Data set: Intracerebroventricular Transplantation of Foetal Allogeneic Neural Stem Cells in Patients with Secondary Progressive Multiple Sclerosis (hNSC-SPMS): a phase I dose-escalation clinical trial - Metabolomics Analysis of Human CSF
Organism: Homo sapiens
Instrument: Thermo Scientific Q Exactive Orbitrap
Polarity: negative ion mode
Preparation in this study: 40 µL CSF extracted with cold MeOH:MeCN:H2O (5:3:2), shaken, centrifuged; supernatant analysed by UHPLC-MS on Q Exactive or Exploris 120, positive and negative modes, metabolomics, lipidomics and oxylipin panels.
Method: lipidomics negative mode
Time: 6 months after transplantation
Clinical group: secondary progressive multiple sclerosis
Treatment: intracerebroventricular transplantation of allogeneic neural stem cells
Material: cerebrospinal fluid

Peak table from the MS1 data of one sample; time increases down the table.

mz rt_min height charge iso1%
200.0926 1.19 1.2e4 - -
251.1506 1.19 1.1e4 - -
158.0352 1.19 1.1e4 - -
178.0867 1.19 1.1e4 - -
498.0935 1.19 9.1e3 - -
242.8730 1.19 2.3e4 - -
160.0971 1.19 1.4e4 - -
282.9946 1.19 1.4e4 - -
284.0306 1.19 1.4e4 - -
189.1240 1.19 1.3e4 - -
155.0703 1.19 1.3e4 - -
281.1874 1.19 1.3e4 - -
282.1827 1.19 1.1e4 - -
167.0705 1.19 8.8e3 - -
240.8706 1.20 5.4e4 - -
175.0615 1.20 1.6e4 - -
215.1646 1.20 1.2e4 - -
191.8827 1.20 1.2e4 - -
240.1357 1.20 1.1e4 - -
210.1244 1.21 3.8e4 - -
301.0057 1.21 3.1e4 - -
175.0869 1.21 3.1e4 - -
243.1250 1.21 2.2e4 - -
277.1668 1.21 1.9e4 - -
138.0662 1.21 1.5e4 - -
282.1464 1.21 1.4e4 - -
184.1082 1.21 1.3e4 - -
285.0268 1.21 1.3e4 - -
214.0979 1.21 1.2e4 - -
179.0561 1.21 1.1e4 - -
231.1134 1.21 1.2e4 - -
172.0971 1.22 3.5e4 - -
214.1890 1.22 1.5e4 - -
254.9978 1.22 1.1e4 - -
185.0925 1.22 2.1e4 - -
499.0902 1.22 1.5e4 - -
245.1510 1.22 1.5e4 - -
254.8647 1.22 1.4e4 - -
225.1495 1.22 1.1e4 - -
259.1197 1.23 1.8e4 - -
254.1509 1.23 1.3e4 - -
206.9423 1.23 1.1e4 - -
344.0386 1.23 1.0e4 - -
140.0706 1.24 7.3e4 - -
257.1510 1.24 2.0e4 - -
192.1020 1.24 1.5e4 - -
301.1670 1.24 1.5e4 - -
341.2081 1.24 1.1e4 - -
160.0507 1.24 1.0e4 - -
158.9745 1.25 7.4e4 - -
216.1234 1.25 2.4e4 - -
129.0545 1.25 1.4e4 - -
187.0975 1.25 1.1e4 - -
146.0812 1.25 1.0e4 - -
148.0758 1.26 3.6e4 - -
288.1817 1.26 1.4e4 - -
183.1381 1.26 1.2e4 - -
232.1559 1.26 8.0e3 - -
253.8663 1.26 1.4e4 - -
134.0600 1.26 1.3e4 - -
277.1563 1.26 1.2e4 - -
149.0597 1.26 1.1e4 - -
166.9742 1.26 8.0e3 - -
377.0581 1.27 2.0e4 - -
130.0861 1.27 8.4e3 - -
274.1566 1.28 1.6e4 - -
294.1825 1.28 1.5e4 - -
294.1459 1.28 1.4e4 - -
305.0231 1.28 1.4e4 - -
316.0575 1.28 1.3e4 - -
296.1615 1.28 1.1e4 - -
209.0666 1.28 1.8e4 - -
466.1117 1.28 1.7e4 - -
185.0813 1.28 1.2e4 - -
200.1283 1.28 1.1e4 - -
184.1168 1.28 9.8e3 - -
238.9900 1.29 1.5e4 - -
182.1009 1.29 1.2e4 - -
167.0704 1.29 9.9e3 - -
270.1464 1.30 2.8e4 - -
231.1244 1.30 2.5e4 - -
255.1717 1.30 1.9e4 - -
183.1022 1.30 1.8e4 - -
225.1598 1.30 1.7e4 - -
359.0143 1.30 1.6e4 - -
156.1020 1.30 1.5e4 - -
261.1356 1.30 2.7e4 - -
270.2156 1.30 1.9e4 - -
177.8593 1.30 1.4e4 - -
160.0871 1.30 1.1e4 - -
363.0430 1.30 9.8e3 - -
206.9961 1.31 3.5e4 - -
174.0011 1.31 1.9e4 - -
268.1666 1.31 1.5e4 - -
178.0612 1.31 1.5e4 - -
194.1178 1.31 1.4e4 - -
231.1340 1.31 1.4e4 - -
270.2523 1.31 1.3e4 - -
179.1179 1.31 1.1e4 - -
164.0900 1.31 1.0e4 - -
